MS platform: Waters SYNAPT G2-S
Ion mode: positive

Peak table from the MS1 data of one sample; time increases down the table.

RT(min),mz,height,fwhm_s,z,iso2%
15.45,175.111,1.0e3,4,-,-
15.45,228.268,8.5e2,5,-,-
15.45,344.296,6.2e2,7,-,-
15.47,701.543,9.3e2,6,1,-
15.47,383.328,6.4e2,11,-,-
15.47,479.513,6.4e2,2,-,-
15.48,300.992,6.9e2,3,-,-
15.48,254.212,6.8e2,12,-,-
15.48,279.231,6.9e2,19,-,-
15.48,269.207,6.9e2,2,-,-
15.50,542.424,9.9e2,4,1,-
15.50,370.353,6.3e2,14,-,-
15.52,235.168,6.0e2,21,-,-
15.54,787.661,7.2e2,14,-,-
15.54,479.519,6.9e2,19,-,-
15.54,295.187,1.1e3,10,-,-
15.54,369.124,1.1e3,3,-,-
15.54,245.226,9.6e2,9,-,-
15.54,121.102,8.5e2,6,-,-
15.54,390.284,7.0e2,3,-,-
15.55,327.251,6.2e2,8,-,-
15.57,411.213,9.5e2,4,-,-
15.57,139.112,7.7e2,8,-,-
15.57,185.117,6.5e2,8,-,-
15.57,135.081,5.9e2,9,-,-
15.57,327.077,6.6e2,3,-,-
15.58,186.185,1.0e3,6,-,-
15.58,701.535,6.2e2,8,-,-
15.62,477.234,1.0e3,6,-,-
15.62,269.247,8.0e2,7,-,-
15.62,57.070,7.3e2,8,-,-
15.62,113.024,6.9e2,6,-,-
15.62,101.024,6.3e2,6,-,-
15.66,717.520,8.0e2,10,1,-
15.66,814.682,6.7e2,11,-,-
15.67,701.546,1.1e3,12,1,-
15.68,151.096,1.2e3,8,-,-
15.68,199.169,6.8e2,4,-,-
15.68,590.391,6.7e2,3,-,-
15.68,459.176,6.6e2,3,-,-
15.69,813.691,7.9e2,9,-,-
15.69,235.170,7.1e2,2,-,-
15.70,270.316,7.5e2,3,-,-
15.70,505.495,7.4e2,8,-,-
15.71,383.329,8.0e2,14,-,-
15.71,660.482,6.9e2,2,-,-
15.71,425.214,6.0e2,4,-,-
15.72,322.271,1.1e3,9,-,-
15.72,487.231,6.1e2,5,-,-
15.74,401.266,9.9e2,5,-,-
15.74,283.262,8.3e2,5,-,-
15.74,361.364,7.4e2,16,-,-
15.74,195.123,6.6e2,14,-,-
15.74,317.208,6.2e2,3,-,-
15.74,89.060,6.0e2,18,-,-
15.75,265.252,7.2e2,12,-,-
15.75,656.581,6.0e2,34,-,-
15.77,133.086,7.9e2,20,-,-
15.85,429.282,8.1e2,14,-,-
15.88,605.377,7.2e2,11,-,-
15.88,533.302,6.5e2,9,-,-
15.91,665.384,8.4e2,8,-,-
15.91,693.433,6.4e2,7,-,-
15.93,627.429,1.1e3,8,1,-
15.93,334.309,1.1e3,5,-,-
15.93,533.309,9.6e2,9,-,-
15.93,820.564,7.7e2,11,-,-
15.93,671.455,6.0e2,8,-,-
15.95,577.335,9.6e2,13,1,-
15.96,621.360,9.8e2,9,1,-
15.96,649.411,9.4e2,9,-,-
15.96,117.071,8.1e2,5,-,-
15.96,644.496,7.0e2,6,-,-
15.99,465.500,9.1e2,19,-,-
15.99,163.076,6.2e2,15,-,-
15.99,480.488,6.1e2,5,-,-
16.01,370.358,8.0e2,7,-,-
16.01,413.265,7.9e2,37,-,-
16.01,450.788,6.1e2,11,-,-
16.03,690.588,1.0e3,7,-,-
16.03,253.216,6.1e2,5,-,-
16.06,214.217,9.5e2,4,-,-
16.06,645.461,6.6e2,6,-,-
16.06,171.150,6.4e2,5,-,-
16.08,205.195,9.4e2,9,-,-
16.08,281.247,1.2e3,5,-,-
16.10,283.226,6.3e2,4,-,-
16.11,479.484,9.3e2,7,-,-
16.11,283.204,1.2e3,5,-,-
16.11,323.198,6.0e2,4,-,-
16.11,311.220,8.5e2,6,-,-
16.13,228.204,8.1e2,6,-,-
16.13,814.689,7.3e2,4,-,-
16.14,611.183,9.5e2,42,-,-
16.14,526.392,7.4e2,4,-,-
16.14,284.867,6.6e2,3,-,-
16.14,343.299,6.7e2,4,-,-
16.15,702.551,6.8e2,5,-,-
16.15,383.333,6.0e2,4,1,-
16.16,284.295,9.7e2,22,-,-
16.16,451.490,6.6e2,3,-,-
16.18,787.666,1.3e3,2,-,-
16.18,556.397,6.5e2,5,-,-
16.19,691.584,8.0e2,21,1,-
16.20,305.303,8.7e2,39,-,-
16.20,814.681,7.0e2,12,-,-
16.20,479.517,9.6e2,20,-,-
16.20,717.522,7.8e2,5,1,-
16.21,516.352,1.0e3,2,-,-
16.21,656.585,6.9e2,2,-,-
16.21,560.377,6.1e2,7,-,-
16.23,171.138,9.9e2,2,-,-
16.23,464.356,7.2e2,13,-,-
16.24,421.351,1.2e3,5,-,-
16.25,438.378,1.2e3,3,-,-
16.25,556.404,7.3e2,6,-,-
16.25,361.249,7.2e2,6,-,-
16.26,273.260,1.0e3,4,-,-
16.28,701.551,8.6e2,10,-,-
16.31,283.224,1.0e3,6,-,-
16.31,482.403,1.2e3,4,1,-
16.31,691.582,1.0e3,20,-,-
16.31,346.331,6.6e2,4,-,-
16.31,542.427,6.2e2,3,-,-
16.31,347.197,6.2e2,7,-,-
16.31,198.993,6.1e2,4,-,-
16.32,722.497,7.7e2,10,-,-
16.32,465.507,6.8e2,8,-,-
16.33,183.102,1.1e3,6,-,-
16.33,255.232,7.7e2,8,-,-
16.33,813.695,6.1e2,4,-,-
16.37,722.506,7.9e2,6,-,-
16.38,121.065,9.5e2,6,-,-
16.38,323.255,6.7e2,5,-,-
16.38,109.102,6.0e2,6,-,-
16.38,832.236,5.9e2,8,-,-
16.39,121.040,6.7e2,46,-,-
16.39,529.374,6.6e2,7,-,-
16.39,265.253,1.1e3,5,-,-
16.39,247.242,8.6e2,16,-,-
16.39,375.251,7.2e2,7,-,-
16.39,233.078,6.7e2,3,-,-
16.39,204.081,6.1e2,2,-,-
16.41,672.522,9.1e2,7,1,-
16.41,355.069,8.2e2,14,-,-
16.41,450.791,6.6e2,13,-,-
16.41,250.086,1.2e3,4,-,-
16.41,635.452,7.4e2,8,-,-
16.41,702.540,6.8e2,13,1,-
16.41,315.180,6.7e2,4,-,-
16.42,133.086,6.9e2,18,-,-
16.42,788.672,6.7e2,5,-,-
16.49,464.353,1.0e3,4,-,-
16.49,403.360,1.3e3,5,-,-
16.52,711.513,7.9e2,4,-,-
16.52,815.682,6.4e2,5,-,-
16.52,645.538,5.9e2,16,-,-
16.52,437.470,5.9e2,6,-,-
16.55,536.164,6.8e2,5,1,44
16.56,284.295,8.0e2,7,-,-
16.56,656.573,9.4e2,3,-,-
16.56,338.341,6.0e2,16,-,-
16.56,294.213,7.5e2,11,-,-
16.56,372.344,6.5e2,2,-,-
16.56,135.118,6.4e2,10,-,-
16.57,297.240,9.3e2,14,-,-
16.57,284.292,6.0e2,15,-,-
16.58,813.692,9.5e2,4,-,-
16.58,717.516,6.3e2,26,-,-
16.58,505.495,1.2e3,8,-,-
16.58,265.255,6.9e2,3,-,-
16.60,514.537,7.5e2,5,-,-
16.61,486.341,7.7e2,6,1,-
16.65,151.097,8.0e2,7,-,-
16.65,682.594,6.7e2,11,-,-
16.67,259.205,7.0e2,4,-,-
16.70,526.429,8.0e2,8,-,-
16.72,413.322,1.0e3,4,-,-
16.72,257.189,7.7e2,4,-,-
16.74,337.023,1.1e3,6,-,-
16.74,697.338,9.0e2,4,-,-
16.74,469.116,8.4e2,4,-,-
16.74,195.122,6.2e2,11,-,-
16.74,705.341,1.3e3,4,1,-
16.74,285.241,1.2e3,7,-,-
16.74,393.085,1.1e3,4,-,-
16.74,801.674,8.2e2,20,-,-
16.75,570.455,7.5e2,8,1,69
16.81,693.175,9.3e2,5,-,-
16.82,421.352,8.9e2,7,-,-
16.82,703.546,5.9e2,13,-,-
16.85,611.187,1.1e3,8,-,-
16.85,526.431,8.1e2,10,-,-
16.86,691.582,1.2e3,18,-,-
16.86,711.509,1.1e3,4,-,-
16.86,612.179,1.0e3,19,-,-
16.86,150.113,7.9e2,26,-,-
16.86,482.404,7.1e2,10,-,-
16.86,814.692,8.6e2,6,-,-
16.86,644.491,7.5e2,3,-,-
